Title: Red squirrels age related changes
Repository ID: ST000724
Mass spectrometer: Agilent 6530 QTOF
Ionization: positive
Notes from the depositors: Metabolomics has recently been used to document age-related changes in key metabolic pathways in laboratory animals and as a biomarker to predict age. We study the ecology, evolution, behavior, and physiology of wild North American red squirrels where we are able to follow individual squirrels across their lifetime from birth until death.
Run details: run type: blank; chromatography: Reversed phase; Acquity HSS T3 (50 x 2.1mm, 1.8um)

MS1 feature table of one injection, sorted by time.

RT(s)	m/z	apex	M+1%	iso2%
1609	816.666	9.3e3	-	-
1609	891.740	5.8e3	-	-
1609	867.723	3.4e3	-	-
1610	909.762	1.2e4	-	-
1610	910.737	4.3e3	-	-
1611	846.638	1.0e4	58	-
1612	838.655	5.2e3	59	-
1613	908.611	8.2e3	-	-
1613	893.675	4.3e3	71	-
1613	435.305	3.8e3	61	-
1614	426.320	1.4e4	57	-
1614	721.574	3.6e3	-	-
1615	823.667	6.0e3	-	-
1615	906.752	3.6e3	-	-
1616	839.675	3.0e3	-	-
1617	955.751	3.1e3	83	-
1618	800.656	3.6e3	-	-
1619	954.764	3.3e3	-	-
1620	671.575	7.9e3	-	-
1620	872.662	7.1e3	-	-
1620	880.740	3.0e3	-	-
1620	899.766	4.2e3	-	-
1621	915.714	9.1e3	65	-
1621	726.638	4.5e3	64	-
1621	839.695	4.4e3	65	23
1621	883.756	3.9e3	-	-
1621	853.706	3.1e3	-	-
1622	174.958	7.6e3	-	-
1622	924.783	4.2e3	-	-
1624	849.680	5.0e3	-	-
1624	889.714	3.5e3	-	-
1624	961.753	3.4e3	-	-
1624	789.684	8.8e3	57	19
1624	874.683	5.5e3	-	-
1625	705.570	7.6e3	-	-
1625	646.542	3.8e3	-	-
1625	638.573	1.4e4	42	14
1625	339.290	5.6e3	28	-
1625	330.250	4.7e3	51	-
1626	666.606	6.9e3	-	-
1626	701.529	3.8e3	54	-
1627	826.669	6.0e3	-	-
1627	955.763	3.9e3	-	-
1628	693.547	3.5e3	45	-
1630	883.744	4.3e3	-	-
1630	873.688	3.1e3	-	-
1631	420.319	8.0e3	55	-
1631	923.721	3.2e3	-	-
1632	837.682	5.1e3	49	-
1632	891.727	4.8e3	-	-
1633	815.700	1.0e4	54	22
1634	900.768	4.1e3	-	-
1635	927.775	5.1e3	-	-
1636	923.740	3.1e3	-	-
1637	865.724	1.4e4	68	-
1637	902.804	8.2e3	-	-
1638	656.596	3.7e3	-	-
1638	631.527	3.5e3	40	23
1638	110.009	3.3e3	-	-
1639	933.723	2.2e4	62	-
1640	672.579	4.2e3	-	-
1640	936.744	4.1e3	-	-
1640	925.762	4.1e3	-	-
1641	927.785	5.9e3	71	-
1642	176.953	5.1e3	-	-
1643	867.729	4.0e3	-	-
1644	133.930	4.4e3	-	-
1644	887.740	3.2e3	-	-
1645	932.788	6.1e3	-	-
1647	834.681	1.0e4	59	-
1647	812.690	5.1e3	-	-
1649	955.776	3.2e3	-	-
1652	367.336	5.0e3	34	-
1652	631.531	3.7e3	53	25
1653	669.550	5.9e3	48	-
1653	369.353	1.4e4	-	-
1653	688.573	1.3e4	31	-
1653	852.688	8.2e3	67	-
1654	727.569	5.3e3	57	21
1655	622.615	1.1e4	48	13
1655	644.595	1.0e4	50	15
1656	604.599	7.2e3	50	-
1656	370.356	4.3e3	-	-
1658	913.760	7.9e3	-	-
1660	827.697	7.3e3	55	-
1660	894.731	3.1e3	-	-
1661	917.726	6.5e3	-	-
1661	126.987	5.4e3	-	-
1662	141.959	1.1e4	-	-
1663	817.703	3.8e3	-	-
1663	633.511	3.5e3	-	-
1664	893.729	4.6e3	-	-
1664	604.586	3.1e3	50	-
1665	916.714	1.4e4	-	-
1666	934.761	3.2e3	-	-
1668	671.596	1.1e4	38	16
1668	648.631	1.4e4	49	14
1668	670.611	1.3e4	-	-
1668	630.620	7.2e3	50	14
1669	885.698	3.3e3	-	-
1670	803.691	4.7e3	49	-
1671	963.743	3.0e3	-	-
1672	953.761	7.0e3	-	-
1672	924.794	4.8e3	-	-
1673	895.736	7.6e3	-	-
1673	901.769	4.0e3	-	-
1674	961.732	4.3e3	-	-
1674	925.783	3.9e3	-	-
1674	926.816	1.4e4	72	30
1674	954.783	4.7e3	-	-
1677	896.739	4.8e3	-	-
1678	897.701	3.2e3	-	-
1678	427.327	9.7e3	54	-
1681	914.774	3.8e3	-	-
1682	619.529	1.4e4	42	11
1682	955.774	4.2e3	-	-
1685	924.795	4.3e3	-	-
1687	841.715	3.1e3	63	-
1689	648.628	1.1e4	47	14
1689	670.611	8.0e3	-	-
1689	630.617	5.3e3	53	19
1692	878.710	4.9e3	-	-
1692	901.782	4.3e3	-	-
1693	885.686	4.5e3	-	-
1694	696.596	8.3e3	64	-
1694	710.632	4.0e3	-	-
1694	876.698	7.7e3	68	-
1694	897.733	3.1e3	-	-
1695	689.576	5.0e3	-	-
1695	724.625	7.6e3	59	-
1696	293.211	4.6e3	-	-
1696	311.222	4.1e3	-	-
1697	752.655	6.1e3	55	22
1698	633.508	6.7e3	39	-
1700	606.615	4.0e3	44	-
1703	902.745	6.5e3	-	-
1703	885.695	4.6e3	64	-
1705	930.769	2.0e4	-	-
1705	949.740	3.5e3	-	-
1707	865.696	6.8e3	64	-
1707	605.550	4.9e3	44	-
1708	852.686	1.6e4	62	20
1709	931.772	1.1e4	-	-
1709	618.619	5.9e3	56	16
1710	636.631	1.1e4	44	14
1710	658.612	9.7e3	49	15
1711	367.336	9.6e3	35	-
1712	875.710	3.2e3	-	-
1714	829.714	1.6e4	53	17
1714	932.781	7.1e3	-	-
1714	883.763	7.3e3	-	-
1714	949.733	4.3e3	-	-
1715	143.031	4.0e3	-	-
1718	182.972	4.7e3	-	-
1718	74.097	3.7e3	-	-
1720	928.819	5.0e3	-	-
1720	900.794	1.3e4	58	-
1720	673.583	9.2e3	22	-
1721	933.769	4.5e3	-	-
1721	940.782	3.8e3	-	-
1721	917.753	3.5e3	-	-
1721	735.585	3.4e3	54	-
1722	895.738	1.5e4	65	35
1722	939.757	1.1e4	-	-
1722	719.575	6.4e3	-	-
1722	666.620	5.7e3	51	19
1722	922.752	5.2e3	-	-
1722	884.763	3.5e3	-	-
1722	892.723	3.5e3	-	-
1722	873.696	3.1e3	-	-
1723	882.001	1.4e4	58	-
1723	932.035	9.5e3	-	-
1723	880.963	6.7e3	-	-
1723	933.050	6.4e3	-	-
1723	659.692	6.0e3	-	-
1723	688.745	3.8e3	-	-
1723	915.043	3.2e3	-	-
1723	155.011	3.1e3	-	-
1724	899.037	1.6e4	66	-
1724	914.020	3.7e3	-	-
1724	145.960	1.2e4	-	-
1724	927.076	6.2e3	-	-
1724	173.974	5.2e3	-	-
1725	924.011	3.6e3	-	-
1725	909.030	1.7e4	-	-
1725	895.989	1.6e4	59	-
1725	884.013	7.7e3	-	-
1725	176.966	3.9e3	-	-
1725	955.048	3.3e3	-	-
1726	930.027	1.9e4	78	-
1726	920.000	4.9e3	64	-
1726	950.004	4.1e3	77	-
1726	817.938	3.7e3	-	-
1726	925.049	3.6e3	-	-
1726	393.375	3.2e3	-	-
1727	141.964	1.1e4	-	-
1727	167.022	6.2e3	-	-
1727	182.986	4.7e3	-	-
1727	735.781	3.6e3	-	-
1727	143.036	3.6e3	-	-
1727	138.976	3.1e3	-	-
1727	927.798	4.2e3	-	-
1728	99.965	1.1e4	-	-
1728	721.775	3.3e3	-	-
1728	133.933	3.5e3	-	-
1728	918.014	3.1e3	-	-
1729	855.971	1.1e4	54	22
1729	141.000	9.4e3	-	-
1729	922.269	7.8e3	-	-
1729	854.937	6.6e3	-	-
1729	101.961	4.5e3	-	-
1729	934.031	4.5e3	-	-
1729	910.023	5.9e3	-	-
1729	929.086	5.6e3	-	-
1729	941.035	4.3e3	64	-
1729	603.682	3.2e3	-	-
1730	673.754	1.4e4	-	-
1730	370.426	9.4e3	-	-
1730	885.018	3.7e3	-	-
1730	901.051	1.3e4	62	-
1730	719.763	8.6e3	52	-
1730	891.962	7.2e3	-	-
1730	174.970	6.2e3	-	-
1730	667.792	3.6e3	41	-
1730	952.015	3.6e3	-	-
1732	930.770	1.3e4	-	-
1732	881.759	1.1e4	-	-
1732	902.800	5.0e3	-	-
1732	182.972	4.5e3	-	-
1732	878.709	9.9e3	-	-
1732	921.751	7.7e3	-	-
1732	174.957	6.5e3	-	-
1732	74.097	3.2e3	-	-
1733	167.011	6.1e3	-	-
1733	928.825	5.7e3	-	-
1734	186.982	1.1e4	13	-
1734	140.995	9.7e3	-	-
1734	897.744	4.7e3	-	-
1734	603.535	3.5e3	39	-
1734	929.767	1.9e4	-	-
1734	927.795	4.1e3	-	-
1735	953.761	4.9e3	-	-
1735	685.547	3.6e3	-	-
1735	880.733	3.4e3	-	-
1735	954.777	3.4e3	-	-
1735	931.772	8.1e3	-	-
1735	173.962	4.9e3	-	-
1735	159.983	4.9e3	-	-
1737	829.713	6.9e3	58	-
1737	856.744	5.5e3	-	-
1737	901.798	8.4e3	-	-
1737	101.965	4.6e3	-	-
1737	917.754	3.4e3	-	-
1737	924.788	3.3e3	-	-
1738	370.356	9.8e3	19	-
1738	666.620	7.8e3	-	-
1738	932.785	6.1e3	-	-
1738	884.772	4.3e3	-	-
1738	893.735	4.0e3	-	-
1738	875.714	3.8e3	-	-
1739	938.753	1.9e4	-	-
1739	719.576	9.3e3	57	-
1739	892.715	6.7e3	-	-
1739	940.770	5.6e3	-	-
1739	951.748	4.0e3	-	-
1739	877.725	3.3e3	-	-
1740	955.040	3.5e3	-	-
1740	928.049	4.0e3	-	-
1741	950.003	3.7e3	-	-
1741	873.942	3.1e3	60	-
1742	915.049	3.3e3	-	-
1743	856.979	5.2e3	-	-
1744	903.042	5.5e3	-	-
1744	721.775	4.0e3	-	-
1745	855.975	8.9e3	-	-
1747	915.999	3.2e3	-	-
1748	962.035	3.3e3	-	-
1750	674.754	3.2e3	-	-
1751	896.992	8.4e3	-	-
1752	924.013	5.0e3	-	-
1752	735.776	3.2e3	-	-
1753	895.987	1.3e4	-	-
1754	706.770	3.1e3	-	-
1756	705.762	5.9e3	-	-
1759	673.754	2.0e4	-	-
1763	929.073	6.6e3	-	-
1765	925.042	3.8e3	-	-
1768	703.747	7.3e3	49	-
1770	910.981	1.4e4	-	-
1773	933.986	1.9e4	63	-
1776	632.791	1.6e4	47	12
1776	674.792	5.7e3	-	-
1777	182.986	4.4e3	-	-
1777	652.814	3.3e3	27	-
1782	686.732	7.4e3	-	-
1783	684.722	4.0e3	-	-
1783	384.409	5.0e3	23	-
1785	383.405	1.7e4	-	-
1789	661.705	1.5e4	44	14
